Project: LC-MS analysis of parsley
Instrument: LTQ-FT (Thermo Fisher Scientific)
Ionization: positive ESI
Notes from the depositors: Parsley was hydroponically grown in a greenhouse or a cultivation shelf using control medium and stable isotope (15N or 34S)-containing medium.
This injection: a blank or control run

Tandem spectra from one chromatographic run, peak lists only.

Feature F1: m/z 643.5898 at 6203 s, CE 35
- TALL [above 50% of base peak]: 555.370	585.529	599.477	625.339
- MEDIUM [15-50%]: 455.317	541.579	569.605	581.366	583.500	626.248

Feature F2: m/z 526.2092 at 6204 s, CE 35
- TALL [above 50% of base peak]: 507.288	508.430
- MEDIUM [15-50%]: 322.857	327.322	465.403	466.299	468.334	477.349	494.107	509.387

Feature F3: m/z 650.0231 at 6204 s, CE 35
- TALL [above 50% of base peak]: 589.498	631.527
- MEDIUM [15-50%]: 519.302	561.372	575.514	587.506	591.535	592.678	593.395	632.490

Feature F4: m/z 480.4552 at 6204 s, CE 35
- TALL [above 50% of base peak]: 420.246	462.408
- MEDIUM [15-50%]: 392.098	393.231	406.164	416.972	421.153	422.480	423.340	463.261

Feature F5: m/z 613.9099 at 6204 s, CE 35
- TALL [above 50% of base peak]: 553.326	555.412	595.559
- MEDIUM [15-50%]: 383.288	421.317	425.263	441.212	467.228	539.409	567.555

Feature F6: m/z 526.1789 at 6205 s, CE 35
- TALL [above 50% of base peak]: 494.358	507.369	508.354	509.239
- MEDIUM [15-50%]: 327.111	466.520	467.295	468.361	477.164	495.256

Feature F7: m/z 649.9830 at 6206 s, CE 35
- TALL [above 50% of base peak]: 589.521	631.595
- MEDIUM [15-50%]: 547.581	561.483	575.401	591.361	592.999	603.343	630.930	632.535

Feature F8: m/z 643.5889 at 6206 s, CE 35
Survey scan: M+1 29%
- TALL [above 50% of base peak]: 585.578	625.587
- MEDIUM [15-50%]: 513.160	543.532	555.458	569.322	583.389	599.605
- SHORT [below 15%]: 411.398	581.646

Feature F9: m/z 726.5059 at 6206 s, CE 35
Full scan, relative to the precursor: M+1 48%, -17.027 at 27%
- TALL [above 50% of base peak]: 695.407	708.488
- MEDIUM [15-50%]: 607.612	647.450	652.423	666.318	681.450	682.456	690.553	694.716

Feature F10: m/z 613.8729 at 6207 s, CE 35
- TALL [above 50% of base peak]: 483.277	525.306	553.247	555.411	595.494
- MEDIUM [15-50%]: 293.227	367.235	383.208	439.372	569.424

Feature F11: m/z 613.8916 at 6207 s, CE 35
- TALL [above 50% of base peak]: 425.202	441.368	525.490	553.226	555.332	556.299	569.434	595.495
- MEDIUM [15-50%]: 325.113	539.492

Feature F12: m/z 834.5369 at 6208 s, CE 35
- TALL [above 50% of base peak]: 573.596	817.543
- MEDIUM [15-50%]: 313.254	335.256	572.773	591.358	774.586	775.807	815.890	816.786

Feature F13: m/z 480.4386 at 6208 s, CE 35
- TALL [above 50% of base peak]: 462.274
- MEDIUM [15-50%]: 293.235	350.337	420.213	422.319	434.119	436.279	463.286
- SHORT [below 15%]: 281.148	392.291

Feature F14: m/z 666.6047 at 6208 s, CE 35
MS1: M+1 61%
- TALL [above 50% of base peak]: 311.353	607.421	649.476
- MEDIUM [15-50%]: 312.319	321.173	479.216	493.234	579.346	609.427	636.174

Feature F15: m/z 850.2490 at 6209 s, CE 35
- TALL [above 50% of base peak]: 789.688	790.589	831.704	832.533
- MEDIUM [15-50%]: 354.915	677.616	719.684	761.600	788.556	791.613

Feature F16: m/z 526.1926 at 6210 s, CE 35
- TALL [above 50% of base peak]: 451.963	465.280	466.417	468.411	477.185	494.403	507.466	508.544	509.222
- MEDIUM [15-50%]: 354.325

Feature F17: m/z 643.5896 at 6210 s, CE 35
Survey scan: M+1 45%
- TALL [above 50% of base peak]: 625.514
- MEDIUM [15-50%]: 511.313	555.603	569.245	581.503	583.394	585.086	585.713	599.515	626.398

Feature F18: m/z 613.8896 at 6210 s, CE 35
- TALL [above 50% of base peak]: 539.452	595.457
- MEDIUM [15-50%]: 323.116	381.271	407.357	425.365	525.375	553.394	555.426	596.639

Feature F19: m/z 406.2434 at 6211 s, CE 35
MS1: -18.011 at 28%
- TALL [above 50% of base peak]: 360.314	388.334
- MEDIUM [15-50%]: 318.143	344.304	346.886	387.286
- SHORT [below 15%]: 181.995	209.124	330.391	378.453

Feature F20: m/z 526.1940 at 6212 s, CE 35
- TALL [above 50% of base peak]: 507.319	508.391
- MEDIUM [15-50%]: 411.165	452.007	465.382	466.256	468.259	477.234	494.440	509.275

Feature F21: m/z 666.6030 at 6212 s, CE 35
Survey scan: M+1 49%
- TALL [above 50% of base peak]: 606.468	617.227	648.342	649.391
- MEDIUM [15-50%]: 534.478	557.728	579.520	599.459	609.412	610.466

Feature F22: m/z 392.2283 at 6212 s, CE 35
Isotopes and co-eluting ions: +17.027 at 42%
- TALL [above 50% of base peak]: 334.321	374.364
- MEDIUM [15-50%]: 219.938	333.180	335.405
- SHORT [below 15%]: 179.092	289.285	304.973	311.987	348.102

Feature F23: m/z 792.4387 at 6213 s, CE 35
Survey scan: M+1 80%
- TALL [above 50% of base peak]: 733.605	773.567	774.588
- MEDIUM [15-50%]: 587.239	618.167	690.586	704.737	731.438	732.617	743.480

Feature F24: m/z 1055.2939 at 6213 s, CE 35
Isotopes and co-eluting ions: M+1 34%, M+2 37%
- TALL [above 50% of base peak]: 1036.693
- MEDIUM [15-50%]: 997.870	1037.928
- SHORT [below 15%]: 477.432	645.308	660.778	673.667	994.752	995.812	1004.993

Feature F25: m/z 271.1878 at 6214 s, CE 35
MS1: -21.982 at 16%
- TALL [above 50% of base peak]: 253.119
- MEDIUM [15-50%]: 158.188	164.125	166.095	183.112	197.083
- SHORT [below 15%]: 123.119	210.913	215.267	225.257

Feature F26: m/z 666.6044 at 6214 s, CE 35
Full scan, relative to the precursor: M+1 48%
- TALL [above 50% of base peak]: 311.365	648.323
- MEDIUM [15-50%]: 447.727	550.607	606.436	608.952	617.388	649.704
- SHORT [below 15%]: 420.401	589.414

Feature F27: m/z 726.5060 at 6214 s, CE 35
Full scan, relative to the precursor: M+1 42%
- TALL [above 50% of base peak]: 695.373	708.599
- MEDIUM [15-50%]: 638.934	647.509	659.426	663.587	666.484	681.622	690.386	707.475

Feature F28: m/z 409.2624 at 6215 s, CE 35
- TALL [above 50% of base peak]: 390.422	391.439
- MEDIUM [15-50%]: 321.252	349.200	350.720	351.328
- SHORT [below 15%]: 269.292	295.039	347.194	364.785

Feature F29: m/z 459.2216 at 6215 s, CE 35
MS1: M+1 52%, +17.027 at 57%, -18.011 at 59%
- TALL [above 50% of base peak]: 269.257	329.152	385.204	441.215
- MEDIUM [15-50%]: 253.098	255.086	327.246	371.199	399.253	401.329

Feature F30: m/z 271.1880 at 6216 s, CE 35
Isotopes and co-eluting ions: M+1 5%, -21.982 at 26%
- TALL [above 50% of base peak]: 243.228	253.111
- MEDIUM [15-50%]: 182.916	197.084	213.836	229.101	256.206
- SHORT [below 15%]: 165.034	167.000	207.019

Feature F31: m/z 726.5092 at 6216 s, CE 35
- TALL [above 50% of base peak]: 695.480
- MEDIUM [15-50%]: 639.364	652.313	694.671	708.579
- SHORT [below 15%]: 612.437	647.616	677.190	683.501	707.424

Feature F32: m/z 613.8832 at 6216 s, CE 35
- TALL [above 50% of base peak]: 553.238	555.411	595.420
- MEDIUM [15-50%]: 237.101	407.264	427.397	465.354	481.318	567.478	569.415

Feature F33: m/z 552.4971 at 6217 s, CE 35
- TALL [above 50% of base peak]: 492.513	534.358	535.420
- MEDIUM [15-50%]: 446.342	465.293	478.253	496.365	503.369	507.602	521.279

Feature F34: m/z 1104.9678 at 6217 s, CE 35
- TALL [above 50% of base peak]: 537.993	999.874	1044.658	1086.841
- MEDIUM [15-50%]: 382.138	576.758	697.304	988.397	995.893	1030.856

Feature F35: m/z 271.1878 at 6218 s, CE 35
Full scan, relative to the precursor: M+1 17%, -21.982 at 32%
- TALL [above 50% of base peak]: 253.241
- MEDIUM [15-50%]: 85.026	109.094	212.999	254.123
- SHORT [below 15%]: 125.067	141.929	147.170	159.132	252.078

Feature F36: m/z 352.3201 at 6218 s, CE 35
- TALL [above 50% of base peak]: 334.296	335.342
- SHORT [below 15%]: 179.051	226.144	264.139	276.164	289.989	294.174	299.351	308.280

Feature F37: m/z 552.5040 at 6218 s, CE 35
- TALL [above 50% of base peak]: 534.318
- MEDIUM [15-50%]: 379.240	380.441	464.442	465.387	478.332	492.279	495.185	503.323	535.372

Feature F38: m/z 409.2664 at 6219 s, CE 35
- TALL [above 50% of base peak]: 351.279	390.382	391.336
- MEDIUM [15-50%]: 295.357	321.294
- SHORT [below 15%]: 266.982	307.066	319.323	329.676	347.138

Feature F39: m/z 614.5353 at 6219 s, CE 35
- TALL [above 50% of base peak]: 556.319	596.446	597.310
- MEDIUM [15-50%]: 237.038	410.506	484.196	522.206	554.458	570.464	582.487

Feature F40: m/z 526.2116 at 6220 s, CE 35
- TALL [above 50% of base peak]: 480.093	507.278	508.421
- MEDIUM [15-50%]: 251.197	451.352	464.321	465.428	466.309	494.499	509.346

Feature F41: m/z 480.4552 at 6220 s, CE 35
- TALL [above 50% of base peak]: 462.365	463.350
- MEDIUM [15-50%]: 280.236	349.173	406.313	420.369	422.324	423.200	445.140	449.377

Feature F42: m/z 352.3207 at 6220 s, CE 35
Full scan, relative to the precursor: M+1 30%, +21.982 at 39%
- TALL [above 50% of base peak]: 335.307
- MEDIUM [15-50%]: 334.303
- SHORT [below 15%]: 299.275	316.744

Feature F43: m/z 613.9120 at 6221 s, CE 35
- TALL [above 50% of base peak]: 481.208	595.393
- MEDIUM [15-50%]: 253.138	309.201	441.290	483.280	511.346	553.371	555.509	569.492

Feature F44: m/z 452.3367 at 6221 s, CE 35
- TALL [above 50% of base peak]: 394.242	421.197	434.281
- MEDIUM [15-50%]: 239.272	379.372	391.127	392.366	393.402	417.425	435.472

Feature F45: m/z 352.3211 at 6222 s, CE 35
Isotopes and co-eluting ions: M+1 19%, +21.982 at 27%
- TALL [above 50% of base peak]: 335.354
- SHORT [below 15%]: 276.241	294.131	299.258	317.362

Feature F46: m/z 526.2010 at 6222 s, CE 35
- TALL [above 50% of base peak]: 466.393	468.321	494.202	507.367	508.471	509.255
- MEDIUM [15-50%]: 281.247	311.188	352.138	394.316

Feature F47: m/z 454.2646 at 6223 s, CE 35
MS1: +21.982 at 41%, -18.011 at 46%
- TALL [above 50% of base peak]: 436.347
- MEDIUM [15-50%]: 246.142	251.143	322.326	335.396	365.240	366.249	393.947	396.015	422.941

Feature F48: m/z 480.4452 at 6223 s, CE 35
- TALL [above 50% of base peak]: 420.326	462.274	463.224
- MEDIUM [15-50%]: 293.301	378.190	392.316	393.425	421.299	422.352	434.282

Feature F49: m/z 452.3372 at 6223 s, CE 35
- TALL [above 50% of base peak]: 379.282	392.358	394.220	434.304	435.251
- MEDIUM [15-50%]: 363.423	364.285	365.217	390.373	391.069

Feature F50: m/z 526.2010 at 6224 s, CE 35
- TALL [above 50% of base peak]: 466.275	507.429	508.242	509.244
- MEDIUM [15-50%]: 327.288	396.364	467.397	477.398	494.429	495.232

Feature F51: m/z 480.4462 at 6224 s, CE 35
- TALL [above 50% of base peak]: 462.286
- MEDIUM [15-50%]: 392.286	406.327	416.822	420.354	422.300	423.257	463.195
- SHORT [below 15%]: 431.032	444.402

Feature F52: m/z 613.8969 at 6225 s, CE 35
- TALL [above 50% of base peak]: 553.424	555.404	595.521
- MEDIUM [15-50%]: 367.119	381.277	407.367	425.284	481.348	483.297	596.475

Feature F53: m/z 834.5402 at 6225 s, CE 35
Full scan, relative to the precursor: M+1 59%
- TALL [above 50% of base peak]: 313.390	539.305	573.562	591.359	815.888	816.754	817.519
- MEDIUM [15-50%]: 561.326	774.579	799.355

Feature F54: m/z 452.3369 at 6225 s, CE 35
- TALL [above 50% of base peak]: 392.341	434.169
- MEDIUM [15-50%]: 336.188	347.781	379.346	390.232	394.225	406.285	435.252
- SHORT [below 15%]: 314.861

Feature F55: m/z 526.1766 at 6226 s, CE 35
- TALL [above 50% of base peak]: 465.315	507.347	508.328	509.224
- MEDIUM [15-50%]: 295.156	327.325	351.341	353.160	437.384	466.514

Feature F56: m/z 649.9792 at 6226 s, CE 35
- TALL [above 50% of base peak]: 589.440	631.499
- MEDIUM [15-50%]: 477.451	517.306	535.522	561.539	575.548	591.503	593.462	632.618

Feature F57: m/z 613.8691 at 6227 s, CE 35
- TALL [above 50% of base peak]: 367.259	369.221	441.381	525.405	553.434	595.334	596.201
- MEDIUM [15-50%]: 483.335	555.369	569.477

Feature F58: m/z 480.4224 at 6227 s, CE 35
- TALL [above 50% of base peak]: 420.260	462.366
- MEDIUM [15-50%]: 392.263	422.298	423.380	434.243	435.457	444.392	449.223	463.288

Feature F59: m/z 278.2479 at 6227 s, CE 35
- TALL [above 50% of base peak]: 109.951	124.065	152.040	250.300	260.177
- MEDIUM [15-50%]: 82.008	138.119	166.042	180.120	222.247

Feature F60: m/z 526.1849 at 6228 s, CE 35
- TALL [above 50% of base peak]: 477.304	507.325	509.065
- MEDIUM [15-50%]: 327.273	393.977	396.343	438.171	466.387	494.279	495.242

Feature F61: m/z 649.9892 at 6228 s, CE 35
- TALL [above 50% of base peak]: 589.318	631.415
- MEDIUM [15-50%]: 461.337	547.389	561.416	587.492	591.626	593.251	603.370	632.457

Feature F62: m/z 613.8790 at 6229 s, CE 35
- TALL [above 50% of base peak]: 409.319	441.410	455.295	525.142	553.436	555.246	595.410
- MEDIUM [15-50%]: 366.983	439.275	569.284

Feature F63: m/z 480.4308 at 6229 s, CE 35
- TALL [above 50% of base peak]: 462.369
- MEDIUM [15-50%]: 352.269	392.400	406.258	419.297	420.403	445.316	449.291	463.268
- SHORT [below 15%]: 422.300

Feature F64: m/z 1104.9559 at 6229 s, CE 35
- TALL [above 50% of base peak]: 664.341	744.010	833.518	875.548	1042.939
- MEDIUM [15-50%]: 435.287	812.342	848.635	1000.882	1045.119

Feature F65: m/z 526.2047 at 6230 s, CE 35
- TALL [above 50% of base peak]: 509.319
- MEDIUM [15-50%]: 221.097	239.122	327.183	353.188	466.408	476.875	494.081	495.082	508.516

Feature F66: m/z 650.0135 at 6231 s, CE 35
- TALL [above 50% of base peak]: 589.549	631.432
- MEDIUM [15-50%]: 435.315	475.517	547.416	575.389	587.544	591.358	593.471	632.285

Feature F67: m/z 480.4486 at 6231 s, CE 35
- TALL [above 50% of base peak]: 420.406	422.122	462.362	463.276
- MEDIUM [15-50%]: 294.248	352.341	392.231	393.297	406.304	423.348

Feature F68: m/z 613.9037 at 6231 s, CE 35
- TALL [above 50% of base peak]: 595.419
- MEDIUM [15-50%]: 351.150	409.043	441.326	483.362	525.448	539.169	553.385	555.410	596.450

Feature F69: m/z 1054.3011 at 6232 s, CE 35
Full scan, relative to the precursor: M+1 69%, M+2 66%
- TALL [above 50% of base peak]: 306.933	994.476	1035.744
- MEDIUM [15-50%]: 507.473	509.398	532.164	697.125	705.558	769.692	866.476

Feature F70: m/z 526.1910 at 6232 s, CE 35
- TALL [above 50% of base peak]: 508.528	509.349
- MEDIUM [15-50%]: 293.171	354.241	424.697	465.692	466.381	477.378	494.361	507.405

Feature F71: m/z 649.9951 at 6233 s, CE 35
- TALL [above 50% of base peak]: 589.420	631.382
- MEDIUM [15-50%]: 407.275	419.231	549.437	575.474	587.382	591.284	593.356	632.442

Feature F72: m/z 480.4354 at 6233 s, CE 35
- TALL [above 50% of base peak]: 462.358
- MEDIUM [15-50%]: 392.267	406.398	420.151	422.503	444.353	463.248
- SHORT [below 15%]: 308.292	334.205	378.341

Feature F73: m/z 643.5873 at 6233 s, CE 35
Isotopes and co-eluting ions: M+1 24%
- TALL [above 50% of base peak]: 585.414	625.432
- MEDIUM [15-50%]: 495.318	555.463	569.261	581.551	583.687	599.606	626.404
- SHORT [below 15%]: 582.838

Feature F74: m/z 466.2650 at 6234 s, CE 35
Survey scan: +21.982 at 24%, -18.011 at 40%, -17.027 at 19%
- TALL [above 50% of base peak]: 406.397	448.364
- MEDIUM [15-50%]: 238.976	378.315	390.466	407.701	408.384	431.110	447.654	449.445

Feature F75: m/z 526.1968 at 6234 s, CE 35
- TALL [above 50% of base peak]: 507.545	508.567	509.398
- MEDIUM [15-50%]: 381.254	466.381	467.805	468.481	477.309	494.392	495.231

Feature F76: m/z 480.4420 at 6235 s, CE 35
- TALL [above 50% of base peak]: 420.372	462.225	463.266
- MEDIUM [15-50%]: 416.484	422.437	434.228	435.143
- SHORT [below 15%]: 239.137	350.382	406.228

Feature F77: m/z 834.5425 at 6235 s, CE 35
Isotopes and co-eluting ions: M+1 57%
- TALL [above 50% of base peak]: 573.532	591.294	817.396
- MEDIUM [15-50%]: 313.331	335.223	539.191	561.186	604.556	799.511	816.709

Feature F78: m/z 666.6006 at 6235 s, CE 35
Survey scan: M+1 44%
- TALL [above 50% of base peak]: 311.340	648.461
- MEDIUM [15-50%]: 603.294	606.310	608.589	635.129
- SHORT [below 15%]: 375.886	532.071	609.434	649.637

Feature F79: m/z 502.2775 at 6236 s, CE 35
- TALL [above 50% of base peak]: 444.329	458.202	466.817	484.182	485.489
- MEDIUM [15-50%]: 305.210	370.139	452.949	459.298	471.067

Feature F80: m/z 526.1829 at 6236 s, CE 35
- TALL [above 50% of base peak]: 466.399	507.481
- MEDIUM [15-50%]: 335.380	438.404	452.162	465.457	467.396	495.210	508.762	509.606

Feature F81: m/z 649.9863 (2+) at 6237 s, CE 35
- TALL [above 50% of base peak]: 589.422	631.487
- MEDIUM [15-50%]: 477.234	519.064	561.531	575.401	591.436	593.502	603.627	632.638

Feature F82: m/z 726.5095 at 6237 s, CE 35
- TALL [above 50% of base peak]: 666.432	677.516	695.323	708.751
- MEDIUM [15-50%]: 620.757	647.307	668.388	680.059	707.763	709.511

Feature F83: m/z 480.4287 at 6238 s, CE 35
- TALL [above 50% of base peak]: 462.366
- MEDIUM [15-50%]: 392.410	420.311	421.353	422.214	423.321	436.256	444.922	463.283
- SHORT [below 15%]: 362.144

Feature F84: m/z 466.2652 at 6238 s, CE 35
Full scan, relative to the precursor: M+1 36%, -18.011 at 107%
- TALL [above 50% of base peak]: 448.280
- MEDIUM [15-50%]: 336.222	378.404	404.420	405.787	406.468	422.269	447.308	449.257
- SHORT [below 15%]: 408.302

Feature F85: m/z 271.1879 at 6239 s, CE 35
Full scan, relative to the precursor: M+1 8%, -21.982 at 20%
- TALL [above 50% of base peak]: 158.094	171.015	243.276	253.188
- MEDIUM [15-50%]: 100.003	119.077	163.195	206.079	252.157	254.301

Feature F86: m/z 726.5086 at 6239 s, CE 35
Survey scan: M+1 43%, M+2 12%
- TALL [above 50% of base peak]: 695.288
- MEDIUM [15-50%]: 597.553	639.259	647.398	663.478	666.415	681.365	682.516	708.543	709.548

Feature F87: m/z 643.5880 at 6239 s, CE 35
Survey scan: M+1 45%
- TALL [above 50% of base peak]: 585.395	625.605
- MEDIUM [15-50%]: 555.348	569.250	581.703	583.459	599.617
- SHORT [below 15%]: 455.143	543.521	626.516

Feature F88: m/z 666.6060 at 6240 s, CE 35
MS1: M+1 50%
- TALL [above 50% of base peak]: 311.299	648.514
- MEDIUM [15-50%]: 606.447
- SHORT [below 15%]: 310.351	436.322	510.210	536.322	617.401	618.586	649.382

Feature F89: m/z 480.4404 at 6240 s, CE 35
- TALL [above 50% of base peak]: 462.354
- MEDIUM [15-50%]: 392.242	420.145	421.350	422.261	463.227
- SHORT [below 15%]: 251.168	366.392	436.210	449.276

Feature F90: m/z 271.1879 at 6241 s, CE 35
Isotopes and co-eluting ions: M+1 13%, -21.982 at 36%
- TALL [above 50% of base peak]: 158.046	252.721
- MEDIUM [15-50%]: 213.130	223.959	254.275	255.074
- SHORT [below 15%]: 160.978	184.062	187.005	228.963

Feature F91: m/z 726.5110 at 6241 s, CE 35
- TALL [above 50% of base peak]: 695.367	708.218	708.917
- MEDIUM [15-50%]: 294.760	638.944	640.825	666.667	668.720	694.700	709.574

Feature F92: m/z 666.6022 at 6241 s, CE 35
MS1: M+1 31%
- TALL [above 50% of base peak]: 311.355	648.458
- MEDIUM [15-50%]: 478.511	548.441	606.606	617.364
- SHORT [below 15%]: 553.670	578.178	592.389	622.338

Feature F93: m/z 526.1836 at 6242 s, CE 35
- TALL [above 50% of base peak]: 507.422	508.383
- MEDIUM [15-50%]: 279.213	327.229	465.388	466.367	467.382	468.441	494.308	509.356

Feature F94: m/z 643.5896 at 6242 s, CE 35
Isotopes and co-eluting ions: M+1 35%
- TALL [above 50% of base peak]: 555.366	585.618	625.548
- MEDIUM [15-50%]: 383.284	437.305	553.434	581.524	583.592	599.701	626.480

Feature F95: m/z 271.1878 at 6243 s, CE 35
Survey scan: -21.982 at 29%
- TALL [above 50% of base peak]: 158.173	195.182	253.210
- MEDIUM [15-50%]: 142.047	184.945	205.166	207.213	215.064	228.150	254.952

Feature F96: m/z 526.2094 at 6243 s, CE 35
- TALL [above 50% of base peak]: 507.271	508.401	509.258
- MEDIUM [15-50%]: 393.244	394.344	424.056	438.370	466.475	468.432	494.890

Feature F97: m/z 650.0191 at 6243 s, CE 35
- TALL [above 50% of base peak]: 589.601	631.472
- MEDIUM [15-50%]: 517.279	561.515	575.589	587.495	591.379	592.546	593.460	632.482

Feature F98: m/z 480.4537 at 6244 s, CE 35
- TALL [above 50% of base peak]: 462.337
- MEDIUM [15-50%]: 350.166	420.279	422.338	463.279
- SHORT [below 15%]: 292.940	393.399	423.354	435.369	444.174

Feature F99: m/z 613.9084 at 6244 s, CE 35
- TALL [above 50% of base peak]: 595.439
- MEDIUM [15-50%]: 367.231	425.117	481.254	483.259	525.076	539.207	553.335	569.581	596.491

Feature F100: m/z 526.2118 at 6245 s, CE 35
- TALL [above 50% of base peak]: 466.364	495.205	507.361	508.429	509.320
- MEDIUM [15-50%]: 327.112	452.367	465.353	477.224	490.352

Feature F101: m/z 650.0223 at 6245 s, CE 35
- TALL [above 50% of base peak]: 589.444	631.450
- MEDIUM [15-50%]: 561.355	587.498	591.618	593.397	632.391
- SHORT [below 15%]: 475.379	477.447	575.530

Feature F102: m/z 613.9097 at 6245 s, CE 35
- TALL [above 50% of base peak]: 425.146	553.437	555.677	595.432
- MEDIUM [15-50%]: 367.273	481.290	483.396	554.896	567.393	596.532

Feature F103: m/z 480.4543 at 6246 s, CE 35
- TALL [above 50% of base peak]: 420.218	462.348
- MEDIUM [15-50%]: 349.884	366.349	392.317	393.279	406.327	422.310	444.479	463.236

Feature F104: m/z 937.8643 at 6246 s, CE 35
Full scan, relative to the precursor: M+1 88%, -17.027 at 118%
- TALL [above 50% of base peak]: 417.242	431.059
- MEDIUM [15-50%]: 435.087	449.469	537.385	593.803	701.469	736.634	894.910	919.671

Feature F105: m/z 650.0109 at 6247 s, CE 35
- TALL [above 50% of base peak]: 589.498	631.392
- MEDIUM [15-50%]: 475.388	491.220	535.459	575.484	587.546	591.485	593.395	632.538

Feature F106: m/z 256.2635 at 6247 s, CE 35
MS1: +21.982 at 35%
- TALL [above 50% of base peak]: 87.909	102.035
- MEDIUM [15-50%]: 97.041	116.052	130.054	143.967	158.119	172.174	186.155	200.172

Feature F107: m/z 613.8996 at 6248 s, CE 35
- TALL [above 50% of base peak]: 425.200	481.379	525.259	553.411	555.502	595.332	596.395
- MEDIUM [15-50%]: 441.315	539.056	581.409

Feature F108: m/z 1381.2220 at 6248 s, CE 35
- TALL [above 50% of base peak]: 590.632	834.470	894.409	1071.281	1105.740	1177.729	1260.218
- MEDIUM [15-50%]: 793.353	879.047	1320.971

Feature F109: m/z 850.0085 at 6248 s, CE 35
- TALL [above 50% of base peak]: 789.636	831.512
- MEDIUM [15-50%]: 647.554	659.646	701.636	717.368	745.717	749.549	761.861	775.373

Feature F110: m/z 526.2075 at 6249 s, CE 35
- TALL [above 50% of base peak]: 437.184	468.337	507.350	508.604	509.395
- MEDIUM [15-50%]: 334.099	352.938	394.295	467.365	494.301

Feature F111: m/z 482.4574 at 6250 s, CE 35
- TALL [above 50% of base peak]: 422.251	451.419	464.227	465.348
- MEDIUM [15-50%]: 310.273	352.303	381.256	424.304	425.266	450.814

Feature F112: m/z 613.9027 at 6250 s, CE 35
- TALL [above 50% of base peak]: 553.330	555.325	595.452
- MEDIUM [15-50%]: 311.212	353.137	423.495	481.139	483.273	539.359	569.423

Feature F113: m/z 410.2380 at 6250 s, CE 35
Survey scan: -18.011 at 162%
- TALL [above 50% of base peak]: 352.148	392.292
- MEDIUM [15-50%]: 255.141	272.212	350.165	363.414	373.336
- SHORT [below 15%]: 287.184	322.990	335.039

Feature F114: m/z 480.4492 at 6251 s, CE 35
- TALL [above 50% of base peak]: 420.327	445.200	462.511
- MEDIUM [15-50%]: 418.656	421.317	422.431	444.388	449.035	461.873	463.456

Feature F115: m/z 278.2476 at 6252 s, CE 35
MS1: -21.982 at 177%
- TALL [above 50% of base peak]: 109.989	123.962	250.248	260.213
- MEDIUM [15-50%]: 109.120	138.068	152.093	166.121	179.971	236.298

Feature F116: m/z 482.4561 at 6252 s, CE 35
- TALL [above 50% of base peak]: 451.254	464.468	465.406
- MEDIUM [15-50%]: 283.096	394.345	420.417	422.426	424.261
- SHORT [below 15%]: 419.228	421.324

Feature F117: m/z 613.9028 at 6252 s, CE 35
- TALL [above 50% of base peak]: 553.415	595.463
- MEDIUM [15-50%]: 293.259	409.334	425.259	481.234	523.375	539.186	555.461	596.419

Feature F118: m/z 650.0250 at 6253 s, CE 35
- TALL [above 50% of base peak]: 589.447	591.388	631.473
- MEDIUM [15-50%]: 419.367	461.388	535.315	561.366	575.430	593.456	632.443
